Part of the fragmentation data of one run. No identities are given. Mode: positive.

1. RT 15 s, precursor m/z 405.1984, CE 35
405.1993 | 100 / 335.1584 | 65 / 128.9538 | 31 / 378.1515 | 29

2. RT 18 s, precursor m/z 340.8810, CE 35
128.9535 | 100

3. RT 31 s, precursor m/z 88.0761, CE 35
88.0761 | 100 / 70.0658 | 22 / 78.0413 | 2 / 50.0427 | 1

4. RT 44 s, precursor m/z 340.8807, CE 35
128.9535 | 100

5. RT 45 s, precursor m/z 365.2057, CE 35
193.1335 | 100 / 239.1392 | 8 / 165.1382 | 5 / 94.8966 | 5

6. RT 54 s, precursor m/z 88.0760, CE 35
88.0762 | 100 / 70.0657 | 22 / 50.2084 | 1 / 64.4096 | 1

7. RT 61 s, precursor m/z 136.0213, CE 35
136.0214 | 100 / 118.0305 | 4 / 68.9780 | 3 / 60.8952 | 3 / 59.9369 | 3

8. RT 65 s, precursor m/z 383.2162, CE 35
193.1336 | 100 / 313.1746 | 5

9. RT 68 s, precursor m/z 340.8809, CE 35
128.9536 | 100

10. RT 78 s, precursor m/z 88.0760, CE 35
88.0762 | 100 / 70.0657 | 22 / 58.9006 | 1

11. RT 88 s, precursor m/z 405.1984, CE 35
405.2001 | 100 / 335.1575 | 53 / 128.9535 | 26 / 230.1098 | 21 / 203.9752 | 20

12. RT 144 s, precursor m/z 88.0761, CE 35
72.0814 | 100 / 70.0657 | 8

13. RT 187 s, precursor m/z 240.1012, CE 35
240.1017 | 100 / 194.1368 | 1

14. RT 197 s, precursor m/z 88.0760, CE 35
72.0814 | 100 / 78.3052 | 5 / 72.5097 | 5 / 56.0427 | 5

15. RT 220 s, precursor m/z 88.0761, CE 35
88.0761 | 100 / 70.0658 | 21 / 66.7091 | 1 / 81.7244 | 1 / 53.2252 | 1 / 65.7362 | 1

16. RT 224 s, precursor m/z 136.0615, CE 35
136.0616 | 100 / 119.0352 | 1

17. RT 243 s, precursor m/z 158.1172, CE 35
158.1174 | 100 / 158.0907 | 1

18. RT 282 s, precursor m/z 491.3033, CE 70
140.0681 | 100 / 74.0970 | 32 / 114.0891 | 8

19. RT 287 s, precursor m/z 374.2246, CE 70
140.0681 | 100 / 74.0970 | 52 / 114.0892 | 15

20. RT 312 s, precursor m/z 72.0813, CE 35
72.0814 | 100 / 57.0580 | 23 / 56.0503 | 2

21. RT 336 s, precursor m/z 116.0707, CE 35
70.0657 | 100 / 116.0707 | 31

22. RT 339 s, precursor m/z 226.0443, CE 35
226.0452 | 100 / 123.0045 | 14 / 107.4985 | 14 / 92.5088 | 14 / 188.3892 | 13 / 52.2558 | 13 / 121.0839 | 13 / 78.3139 | 12

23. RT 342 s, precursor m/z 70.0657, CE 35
70.0657 | 100 / 68.0501 | 2

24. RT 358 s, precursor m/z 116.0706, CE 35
70.0657 | 100 / 116.0707 | 32

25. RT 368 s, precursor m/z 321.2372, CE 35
160.1331 | 100 / 101.0600 | 4

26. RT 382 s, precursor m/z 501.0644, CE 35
126.0219 | 100

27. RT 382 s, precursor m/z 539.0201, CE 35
163.9776 | 100

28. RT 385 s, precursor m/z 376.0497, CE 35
126.0220 | 100

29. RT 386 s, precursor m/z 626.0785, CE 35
126.0220 | 100 / 251.0360 | 18

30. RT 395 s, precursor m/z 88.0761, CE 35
72.0813 | 100 / 70.0657 | 9

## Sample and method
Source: Mus musculus
MS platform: Thermo Q Exactive Orbitrap
Preparation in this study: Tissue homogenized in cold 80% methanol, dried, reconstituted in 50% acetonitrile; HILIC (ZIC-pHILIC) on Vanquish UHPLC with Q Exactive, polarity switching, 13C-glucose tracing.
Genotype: wild type
Material: placenta
Method: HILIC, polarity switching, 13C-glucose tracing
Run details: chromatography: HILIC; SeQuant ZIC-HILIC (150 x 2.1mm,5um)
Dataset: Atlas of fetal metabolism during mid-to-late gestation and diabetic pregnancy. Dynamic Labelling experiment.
